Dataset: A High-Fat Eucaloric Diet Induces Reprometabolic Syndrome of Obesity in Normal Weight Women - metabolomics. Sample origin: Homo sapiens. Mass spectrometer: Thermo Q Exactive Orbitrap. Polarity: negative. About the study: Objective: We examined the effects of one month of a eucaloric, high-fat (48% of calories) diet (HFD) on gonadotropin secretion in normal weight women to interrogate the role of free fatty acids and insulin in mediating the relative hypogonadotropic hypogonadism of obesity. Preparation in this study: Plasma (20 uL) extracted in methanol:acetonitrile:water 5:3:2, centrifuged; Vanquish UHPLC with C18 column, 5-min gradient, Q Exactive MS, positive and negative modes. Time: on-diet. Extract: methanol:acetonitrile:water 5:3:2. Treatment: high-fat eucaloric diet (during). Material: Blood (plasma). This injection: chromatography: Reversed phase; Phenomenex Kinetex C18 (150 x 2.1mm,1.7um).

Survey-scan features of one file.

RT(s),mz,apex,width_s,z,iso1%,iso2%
5,94.979,2.1e6,3,-,-,-
6,94.979,2.9e6,6,-,-,-
14,94.979,3.3e6,6,-,-,-
15,94.979,3.0e6,3,-,-,-
25,116.927,6.3e6,14,1,0,-
25,94.979,3.0e6,5,-,-,-
25,83.024,1.9e6,13,-,-,-
25,103.013,8.3e5,14,-,-,-
27,83.024,1.5e6,4,-,-,-
29,96.959,8.1e5,2,-,-,-
29,698.011,9.2e5,2,1,70,31
29,347.003,9.9e7,2,-,-,-
29,172.997,4.2e7,2,-,-,-
29,348.999,3.8e7,2,1,12,13
29,173.995,1.6e7,2,2,11,-
29,348.002,1.6e7,2,-,-,-
29,344.006,1.1e7,1,1,7,-
29,171.498,4.5e6,1,1,2,83
29,695.014,2.5e6,2,1,53,89
29,174.994,2.1e6,2,-,-,-
29,352.997,1.8e6,2,1,31,11
29,639.095,1.5e6,4,-,-,-
29,342.998,1.4e6,1,-,-,-
29,258.016,1.4e6,2,1,8,33
29,302.006,1.2e6,2,-,-,-
29,512.022,1.1e6,2,2,50,-
29,513.021,7.7e5,2,2,55,-
29,692.017,6.2e5,1,1,44,54
29,641.090,6.2e5,4,-,-,-
29,175.993,6.1e5,2,2,18,-
29,172.000,4.5e5,1,2,19,-
29,304.001,4.4e5,2,-,-,-
29,677.041,1.7e6,4,1,41,50
29,174.955,6.6e5,2,-,-,-
30,503.036,1.1e6,2,2,46,-
30,338.017,8.5e5,2,2,24,-
30,504.034,5.3e5,2,2,35,-
30,164.011,2.3e8,3,2,11,-
30,166.007,5.0e6,3,2,12,-
30,348.007,3.7e6,2,-,-,-
30,329.532,1.8e6,2,-,-,-
30,319.008,1.6e6,3,1,9,43
30,165.009,1.4e6,3,-,-,-
30,164.509,1.3e6,3,-,-,-
30,494.049,1.3e6,2,-,-,-
30,375.036,6.0e5,3,-,-,-
30,183.516,4.8e5,3,2,12,-
30,168.006,4.6e5,3,-,-,-
30,188.971,4.0e5,2,-,-,-
30,329.031,8.6e7,3,1,11,2
30,659.069,2.0e6,3,1,23,-
30,333.024,1.6e6,3,1,11,-
30,284.033,9.6e5,3,-,-,-
30,100.998,3.8e5,2,-,-,-
31,123.543,5.0e5,2,-,-,-
31,305.063,4.5e5,3,-,-,-
31,621.122,2.6e6,3,1,25,6
31,583.175,1.0e6,2,1,23,-
31,640.096,3.9e5,4,-,-,-
31,291.084,2.3e8,3,1,11,2
31,145.037,3.0e7,2,1,1,-
31,96.959,1.4e7,2,-,-,-
31,123.042,7.9e6,2,-,-,-
31,261.073,6.4e6,3,1,8,1
31,389.051,4.6e6,2,1,11,3
31,145.539,3.1e6,3,-,-,-
31,289.068,2.3e6,4,1,11,53
31,174.040,2.1e6,3,1,4,-
31,353.011,2.0e6,3,1,14,-
31,201.088,1.8e6,3,1,11,-
31,143.081,1.4e6,2,-,-,-
31,114.055,9.7e5,3,-,-,-
31,158.105,8.5e5,2,-,-,-
31,116.034,7.4e5,3,-,-,-
31,187.072,7.3e5,2,-,-,-
31,112.936,7.0e5,2,-,-,-
31,72.771,6.8e5,3,-,-,-
31,176.001,6.8e5,2,-,-,-
31,157.097,6.6e5,3,-,-,-
31,98.954,6.4e5,2,-,-,-
31,86.023,6.1e5,3,-,-,-
31,160.024,5.8e5,4,-,-,-
31,426.996,5.4e5,1,-,-,-
31,245.078,4.6e5,4,-,-,-
31,101.047,4.4e5,1,-,-,-
31,202.095,4.3e5,2,-,-,-
31,158.045,4.3e5,3,-,-,-
32,156.022,5.5e6,2,2,11,-
32,233.078,2.0e6,5,1,9,-
32,103.014,1.0e6,11,-,-,-
32,157.021,7.8e5,2,2,24,-
32,88.039,5.0e5,4,-,-,-
32,173.008,4.8e5,2,-,-,-
32,313.053,1.1e7,3,1,18,13
32,215.067,6.7e6,3,1,7,-
32,191.019,6.5e6,3,1,7,-
32,636.086,1.9e6,3,1,26,7
32,672.063,1.5e6,2,1,22,32
32,389.061,9.3e5,1,1,6,-
32,643.090,5.9e5,2,1,23,15
